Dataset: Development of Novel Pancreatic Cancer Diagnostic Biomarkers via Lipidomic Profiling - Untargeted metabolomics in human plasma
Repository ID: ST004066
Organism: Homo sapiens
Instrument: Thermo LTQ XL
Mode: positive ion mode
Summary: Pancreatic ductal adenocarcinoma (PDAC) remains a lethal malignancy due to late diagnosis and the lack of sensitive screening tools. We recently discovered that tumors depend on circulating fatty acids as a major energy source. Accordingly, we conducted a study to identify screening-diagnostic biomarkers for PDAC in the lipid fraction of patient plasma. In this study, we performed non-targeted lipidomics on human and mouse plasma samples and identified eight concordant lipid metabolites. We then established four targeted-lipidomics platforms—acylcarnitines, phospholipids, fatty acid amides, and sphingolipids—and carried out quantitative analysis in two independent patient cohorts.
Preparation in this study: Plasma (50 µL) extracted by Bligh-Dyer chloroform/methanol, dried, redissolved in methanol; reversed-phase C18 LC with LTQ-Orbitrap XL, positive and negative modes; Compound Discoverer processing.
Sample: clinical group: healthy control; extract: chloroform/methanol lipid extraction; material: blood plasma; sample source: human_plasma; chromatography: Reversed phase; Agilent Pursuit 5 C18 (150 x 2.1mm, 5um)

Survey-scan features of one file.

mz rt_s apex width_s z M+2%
224.184 89 1.9e6 4 - -
207.158 89 4.6e6 5 - -
359.202 91 1.8e6 5 - -
121.122 91 3.9e7 16 - -
391.228 91 1.6e6 4 - -
281.171 96 6.7e5 4 - -
405.244 98 1.1e6 4 - -
373.218 98 8.2e5 3 - -
376.257 104 3.3e7 9 1 2
393.284 104 2.2e7 11 1 -
398.239 104 8.6e6 21 1 -
419.260 109 6.0e5 3 - -
189.096 117 4.1e5 9 - -
121.122 118 4.7e7 27 1 -
103.111 118 2.3e7 116 1 -
61.064 118 1.3e7 116 1 -
79.075 118 5.1e6 83 - -
286.142 118 9.7e5 7 - -
83.046 118 8.8e5 50 - -
316.247 128 1.2e6 10 - -
409.279 129 5.4e5 5 - -
392.252 130 8.1e5 8 - -
135.101 132 1.5e6 140 - -
189.096 132 4.3e5 13 - -
121.121 132 4.2e7 96 - -
199.168 134 6.3e5 46 - -
249.181 142 5.0e5 8 - -
195.035 142 4.4e5 44 - -
244.226 143 4.4e5 8 - -
157.083 150 7.9e5 59 - -
219.194 152 9.2e5 7 - -
241.176 152 6.8e5 5 - -
236.221 152 5.1e5 4 - -
245.173 152 5.3e5 5 - -
149.116 157 4.2e5 40 - -
235.168 159 6.0e5 5 - -
274.273 164 7.7e5 7 - -
313.142 172 1.5e6 5 - -
259.189 174 2.4e7 6 1 -
281.171 174 7.9e6 7 1 -
288.288 174 3.6e6 10 - -
276.216 174 2.4e6 5 - -
185.116 174 1.8e6 7 - -
205.084 176 2.1e6 9 - -
279.158 176 6.9e6 8 1 -
301.140 176 3.3e6 8 - -
149.022 177 1.6e6 8 - -
205.074 181 7.3e5 13 - -
145.016 181 6.4e5 15 - -
200.200 183 7.7e5 4 - -
393.309 184 3.2e7 6 1 3
415.291 184 2.4e6 6 - -
157.083 189 4.9e5 8 - -
288.288 192 1.9e6 9 - -
283.189 192 6.2e5 3 - -
273.205 194 9.7e5 4 - -
290.283 194 4.4e6 9 1 -
199.168 196 1.2e7 5 1 -
287.220 196 1.1e7 5 1 -
304.247 196 7.6e6 5 1 -
309.202 196 6.9e6 6 1 -
111.116 196 2.6e6 6 - -
260.192 199 7.5e5 28 - -
264.252 199 7.0e5 2 - -
205.074 199 5.6e5 10 - -
247.225 200 1.1e6 4 - -
269.207 200 6.0e5 2 - -
329.257 203 8.8e5 5 - -
185.116 203 3.5e5 9 - -
370.293 205 5.1e5 6 - -
83.046 206 3.9e5 9 - -
157.083 206 5.0e5 16 - -
490.288 208 8.7e5 5 - -
468.306 208 3.1e6 5 1 -
542.321 209 6.4e5 4 - -
518.321 211 5.4e5 4 - -
285.241 211 5.3e5 5 - -
301.215 211 4.6e5 2 - -
309.202 212 4.3e5 3 - -
304.247 212 4.1e5 4 - -
316.319 213 5.3e5 14 - -
516.304 216 8.6e5 5 - -
494.322 217 4.2e6 6 1 -
149.116 219 3.6e5 19 - -
195.035 220 4.3e5 25 - -
228.231 221 1.2e6 5 - -
568.337 223 1.1e6 4 - -
482.321 223 8.6e5 4 - -
544.336 224 3.4e6 4 1 -
336.324 225 5.0e5 3 - -
520.337 227 1.3e7 6 1 4
200.200 227 1.4e6 5 - -
542.319 227 8.3e5 13 - -
303.230 229 2.5e6 4 1 -
325.212 229 5.4e5 2 - -
478.289 229 5.0e5 3 - -
320.257 229 4.4e5 2 - -
195.035 231 3.4e5 7 - -
344.256 233 1.4e6 4 - -
327.230 233 1.0e6 4 - -
316.319 234 6.7e5 13 - -
546.352 235 8.0e5 5 - -
496.337 239 4.0e7 6 1 4
519.322 239 3.8e5 5 - -
991.668 239 3.7e5 2 - -
518.319 240 1.4e6 12 - -
62.067 242 3.0e5 7 - -
522.352 244 1.5e7 6 1 4
242.246 244 5.9e5 3 - -
195.035 245 2.8e5 6 - -
544.334 246 9.7e5 6 - -
304.298 246 4.6e5 3 - -
372.308 247 5.6e5 3 - -
260.192 247 4.3e5 10 - -
281.171 248 5.3e5 2 - -
331.283 249 7.4e5 8 - -
256.262 250 8.5e6 4 1 -
480.343 250 3.9e6 3 1 -
325.308 250 2.1e6 15 - -
343.319 250 1.3e6 15 - -
214.252 250 8.6e5 8 - -
354.335 250 7.1e5 2 - -
365.301 250 6.1e5 5 - -
278.244 250 6.9e5 2 - -
510.353 252 3.2e6 7 1 -
348.309 253 6.0e5 3 - -
482.358 255 4.5e6 4 1 -
282.278 256 6.6e6 4 1 -
269.225 257 1.9e6 4 - -
284.293 257 7.5e5 2 - -
228.231 258 2.0e7 4 1 -
303.288 258 1.1e6 3 - -
508.374 258 2.3e6 5 - -
346.272 258 2.1e6 3 - -
348.309 258 7.8e5 4 - -
135.101 260 6.8e5 19 - -
353.264 260 8.3e5 15 - -
104.114 260 5.8e5 17 - -
230.247 261 2.1e6 6 - -
242.246 261 8.8e5 2 - -
281.171 261 5.1e5 4 - -
308.293 262 5.6e5 2 - -
546.350 263 1.9e6 3 1 -
524.368 264 1.3e7 7 1 -
526.375 265 6.0e5 6 - -
228.194 266 3.5e5 4 - -
482.321 267 3.8e5 3 - -
195.035 269 3.2e5 7 - -
318.314 271 1.1e6 9 - -
316.319 271 1.0e6 10 - -
300.288 271 5.9e5 2 - -
281.171 271 4.4e5 7 - -
242.246 271 4.9e6 3 1 -
228.195 271 1.6e6 3 - -
244.189 271 6.3e5 2 - -
270.278 272 9.3e6 4 1 -
292.260 272 5.3e5 2 - -
334.309 275 2.1e6 4 - -
371.314 275 5.0e5 3 - -
260.192 275 4.5e5 2 - -
284.293 277 9.4e6 3 1 -
306.275 277 3.5e6 3 - -
413.264 278 5.5e6 5 1 -
149.022 279 1.5e6 5 - -
391.282 279 2.3e7 5 1 -
279.158 279 9.8e5 5 - -
473.315 281 1.5e6 3 - -
332.291 281 5.0e6 3 - -
310.309 282 2.1e7 4 1 -
371.314 282 3.3e6 4 - -
312.324 284 2.6e6 4 1 -
256.262 285 3.5e7 4 1 1
284.293 285 4.1e5 3 - -
336.324 289 3.8e6 4 1 -
311.304 290 3.6e5 3 - -
199.168 290 3.1e5 12 - -
219.173 291 2.7e5 2 - -
388.340 291 2.2e5 2 - -
324.324 295 1.5e6 3 1 -
135.101 295 5.5e5 23 - -
325.309 295 5.4e5 5 - -
104.114 295 4.1e5 22 - -
281.171 295 3.4e5 15 - -
149.116 295 2.1e5 8 - -
371.313 296 3.0e5 2 - -
260.192 297 3.8e5 22 - -
326.340 297 2.8e5 2 - -
230.246 297 2.8e5 8 - -
185.116 297 2.2e5 10 - -
280.262 297 2.8e5 2 - -
419.313 297 2.5e5 3 - -
209.050 297 2.4e5 11 - -
338.340 298 2.1e5 2 - -
774.561 299 6.1e5 5 1 -
270.278 299 6.2e6 9 1 -
298.308 300 9.4e6 4 1 -
320.291 301 7.0e5 4 - -
352.355 302 2.4e5 2 - -
282.277 303 3.7e5 3 - -
312.324 305 1.2e6 5 - -
338.340 308 6.1e7 5 1 2
435.358 308 1.6e7 5 1 -
360.322 308 9.3e6 6 1 -
675.673 308 3.9e6 4 1 -
772.690 308 1.1e6 3 - -
323.233 309 1.1e6 5 - -
457.339 309 2.1e6 5 - -
122.125 312 8.2e5 63 - -
340.355 314 3.2e6 4 1 -
424.340 314 3.4e5 11 - -
284.293 315 4.1e7 5 1 2
445.365 316 5.2e5 3 - -
368.387 317 3.5e5 3 - -
673.525 318 2.3e5 2 - -
298.309 319 1.7e6 5 1 -
354.371 320 2.4e5 2 - -
185.116 320 2.0e5 16 - -
230.246 321 1.8e5 7 - -
352.355 322 1.8e5 3 - -
104.114 324 3.6e5 60 - -
802.592 325 2.5e5 5 - -
466.532 329 5.2e5 21 - -
195.035 329 3.7e5 49 - -
281.171 329 3.6e5 28 - -
244.262 329 2.0e5 8 - -
308.293 330 8.2e5 4 - -
135.101 330 5.8e5 52 - -
260.192 330 3.7e5 35 - -
149.116 330 2.1e5 17 - -
157.082 330 2.0e5 12 - -
372.291 330 2.0e5 4 - -
298.309 331 5.1e5 4 - -
312.324 334 5.3e5 5 - -
391.282 334 2.2e5 16 - -
429.370 334 4.4e6 4 1 -
469.363 334 3.8e5 4 - -
396.418 336 9.0e5 6 - -
340.355 338 2.5e6 4 1 -
531.405 338 6.1e5 4 - -
209.051 338 3.8e5 47 - -
366.371 338 2.1e6 3 1 -
326.340 338 3.4e5 2 - -
199.168 341 1.6e5 33 - -
675.540 342 2.0e6 6 1 8
157.082 344 1.4e5 4 - -
322.309 346 1.9e5 3 - -
701.556 348 1.6e6 7 1 9
312.325 349 2.8e5 5 - -
396.418 351 3.0e5 5 - -
754.535 352 1.3e5 3 - -
442.351 355 4.4e5 5 - -
429.370 355 2.3e5 6 - -
780.549 357 1.6e5 5 - -
730.535 357 2.7e5 5 - -
185.104 357 1.2e5 7 - -
689.555 359 8.1e5 6 1 -
157.083 361 1.6e5 14 - -
756.550 362 2.4e5 5 1 -
780.550 366 5.1e5 6 1 -
806.566 366 1.2e5 5 - -
424.449 371 3.4e5 5 1 -
782.567 372 3.9e5 5 1 -
400.340 374 9.0e4 5 - -
663.450 376 3.5e5 6 1 -
703.571 376 2.5e6 6 1 9
806.565 381 5.6e5 6 1 13
195.035 382 7.0e4 6 - -
732.549 383 1.4e5 5 - -
729.587 384 1.9e5 4 1 -
431.386 384 7.5e4 2 - -
185.116 385 4.9e4 6 - -
782.567 387 9.0e5 6 1 13
808.581 390 7.8e4 7 - -
758.566 394 1.2e6 9 1 12
145.869 395 6.4e4 6 - -
62.067 395 4.7e4 5 - -
209.050 401 1.4e5 12 - -
195.035 401 1.1e5 11 - -
242.283 402 3.4e5 8 - -
379.352 403 8.7e5 7 1 -
808.581 403 1.3e5 6 - -
766.570 403 1.2e5 5 - -
429.370 404 2.5e5 10 - -
452.480 411 2.9e5 8 - -
784.581 412 1.1e6 8 1 -
810.596 412 4.2e5 5 1 -
792.585 412 2.1e5 3 - -
742.570 412 9.2e5 5 1 -
369.349 413 2.5e6 4 1 -
768.587 415 1.7e6 5 1 13
61.064 416 3.4e6 10 - -
772.581 416 4.3e5 5 1 -
104.114 416 2.1e5 7 - -
426.355 416 3.5e5 9 - -
794.602 417 5.2e5 4 1 -
195.035 419 8.1e4 2 - -
731.602 420 2.9e5 7 1 -
734.566 421 1.4e5 5 - -
834.597 421 1.1e5 5 - -
760.582 426 1.1e6 8 1 11
810.596 433 5.1e5 7 1 15
185.092 433 7.6e4 12 - -
259.281 435 7.6e4 3 - -
788.603 439 1.0e5 10 - -
786.597 441 8.7e5 12 1 -
83.046 447 1.2e5 21 - -
143.045 448 9.4e4 7 - -
157.083 450 1.3e5 7 - -
185.092 450 1.2e5 12 - -
744.586 450 9.6e4 3 - -
258.278 450 8.4e5 9 1 -
281.171 450 2.4e5 7 - -
812.613 459 4.0e5 12 1 -
752.555 459 1.2e5 5 - -
480.511 463 7.3e5 6 1 -
746.603 463 1.8e5 7 - -
157.083 463 1.1e5 5 - -
259.281 465 1.4e5 6 - -
199.168 465 1.3e5 24 - -
276.215 466 1.2e5 6 - -
796.618 467 2.4e5 6 - -
143.045 469 3.2e5 6 - -
185.092 470 4.6e5 7 - -
115.014 470 1.6e5 5 - -
83.046 471 1.5e5 13 - -
281.171 472 3.4e5 8 - -
157.082 472 1.8e5 11 - -
759.633 474 3.6e5 7 1 -
788.612 480 5.7e5 9 1 -
785.649 485 2.3e5 12 1 -
811.665 489 4.9e5 10 1 -
814.628 496 1.8e5 6 - -
157.083 498 2.0e5 22 - -
185.097 499 2.5e5 6 - -
149.116 499 1.8e5 25 - -
143.045 499 1.8e5 10 - -
612.553 501 3.2e5 7 - -
391.282 501 2.4e5 22 - -
276.215 501 2.0e5 23 - -
313.272 501 1.8e5 9 - -
258.278 501 7.1e5 43 - -
259.189 502 2.0e6 47 - -
272.293 502 1.5e5 5 - -
199.168 502 1.5e5 12 - -
638.569 505 2.2e5 13 - -
773.650 508 4.9e5 9 1 -
195.035 511 3.2e5 52 - -
260.192 511 3.4e5 47 - -
369.349 513 5.5e5 22 - -
647.455 514 3.0e5 5 - -
115.014 514 2.4e5 8 - -
157.061 516 1.9e5 6 - -
799.666 517 3.7e5 18 1 -
157.082 522 4.1e5 16 - -
508.543 524 7.9e5 9 1 -
272.293 524 2.8e5 27 - -
171.098 524 1.9e5 17 - -
281.171 526 8.1e5 22 - -
391.282 529 2.0e5 10 - -
466.495 529 1.9e5 4 - -
787.665 536 3.7e5 13 1 -
813.682 539 4.1e5 27 1 -
185.092 543 9.1e5 15 - -
143.045 543 6.0e5 16 - -
115.014 543 3.0e5 15 - -
100.998 543 2.3e5 14 - -
171.098 551 1.8e5 28 - -
463.445 558 3.3e5 11 - -
104.114 567 1.5e5 24 - -
369.350 569 2.2e5 14 - -
276.215 570 2.0e5 15 - -
260.192 571 2.9e5 51 - -
279.158 572 1.5e5 10 - -
391.282 573 2.5e5 18 - -
688.599 573 1.7e5 8 - -
149.116 575 1.8e5 18 - -
802.684 578 1.9e5 6 - -
801.680 579 3.9e5 12 - -
115.014 580 2.9e5 14 - -
157.065 580 2.6e5 5 - -
100.998 580 2.3e5 10 - -
428.371 585 2.0e5 20 - -
171.098 588 2.0e5 18 - -
636.626 596 2.3e5 5 - -
391.282 597 2.1e5 14 - -
536.574 603 4.4e5 13 - -
270.314 603 2.5e6 26 1 -
260.192 609 2.4e5 9 - -
494.527 611 3.3e5 5 - -
286.309 617 4.3e6 20 1 -
815.697 627 3.3e5 11 - -
494.563 635 4.8e5 37 - -
100.998 638 2.2e5 6 - -
650.641 642 4.4e5 11 - -
100.998 643 2.2e5 4 - -
672.623 643 3.6e5 10 - -
260.192 650 2.3e5 29 - -
258.278 677 5.7e5 102 - -
369.349 682 3.6e5 21 - -
226.950 694 3.1e5 77 - -
